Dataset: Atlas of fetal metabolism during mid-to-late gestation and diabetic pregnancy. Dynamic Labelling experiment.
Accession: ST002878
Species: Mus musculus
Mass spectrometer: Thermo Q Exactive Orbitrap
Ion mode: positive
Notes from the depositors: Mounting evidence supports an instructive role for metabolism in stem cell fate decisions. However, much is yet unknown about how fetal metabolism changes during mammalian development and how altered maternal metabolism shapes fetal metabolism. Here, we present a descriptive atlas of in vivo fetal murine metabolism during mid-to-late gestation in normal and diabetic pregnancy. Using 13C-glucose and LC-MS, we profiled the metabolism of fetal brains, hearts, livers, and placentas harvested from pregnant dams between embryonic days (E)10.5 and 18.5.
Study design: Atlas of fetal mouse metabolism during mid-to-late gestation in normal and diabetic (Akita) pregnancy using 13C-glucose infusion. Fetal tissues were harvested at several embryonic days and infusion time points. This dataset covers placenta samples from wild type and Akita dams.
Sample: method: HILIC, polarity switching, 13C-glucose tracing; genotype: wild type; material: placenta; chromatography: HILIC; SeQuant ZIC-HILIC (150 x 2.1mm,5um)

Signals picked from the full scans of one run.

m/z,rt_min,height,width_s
376.2580,25.28,2.5e3,28
128.9482,25.34,1.9e4,62
355.3671,25.34,3.1e3,120
393.2848,25.34,2.6e3,68
252.9965,25.34,2.3e3,28
112.1081,25.40,3.5e4,117
157.1220,25.40,2.8e3,106
223.1688,25.40,2.7e3,48
130.0319,25.40,2.5e3,61
327.3360,25.46,2.5e3,130
165.0907,25.46,2.5e3,79
200.2006,25.46,2.4e3,34
136.0867,25.46,2.3e3,51
194.0795,25.46,2.2e3,34
866.7588,25.46,1.8e3,21
95.0858,25.52,7.5e4,28
171.1010,25.52,4.3e3,127
370.1847,25.52,3.5e3,155
93.0702,25.52,3.5e3,161
482.4034,25.52,3.3e3,110
331.0012,25.52,2.7e3,72
126.0550,25.52,2.7e3,68
462.8189,25.52,2.6e3,79
613.9421,25.57,2.6e3,148
204.1226,25.57,2.3e3,34
128.9482,25.63,2.2e4,109
194.0977,25.63,3.4e3,141
112.0954,25.63,3.1e3,38
605.3701,25.63,2.9e3,58
625.7827,25.68,3.0e3,20
529.9235,25.74,4.1e3,223
729.7908,25.74,3.6e3,55
299.3050,25.74,3.2e3,27
261.1590,25.74,2.8e3,141
280.1616,25.80,2.8e3,59
288.1435,25.80,2.7e3,31
230.2472,25.85,2.0e4,41
815.7468,25.85,2.8e3,27
299.2573,25.85,2.5e3,68
139.0862,25.85,2.4e3,24
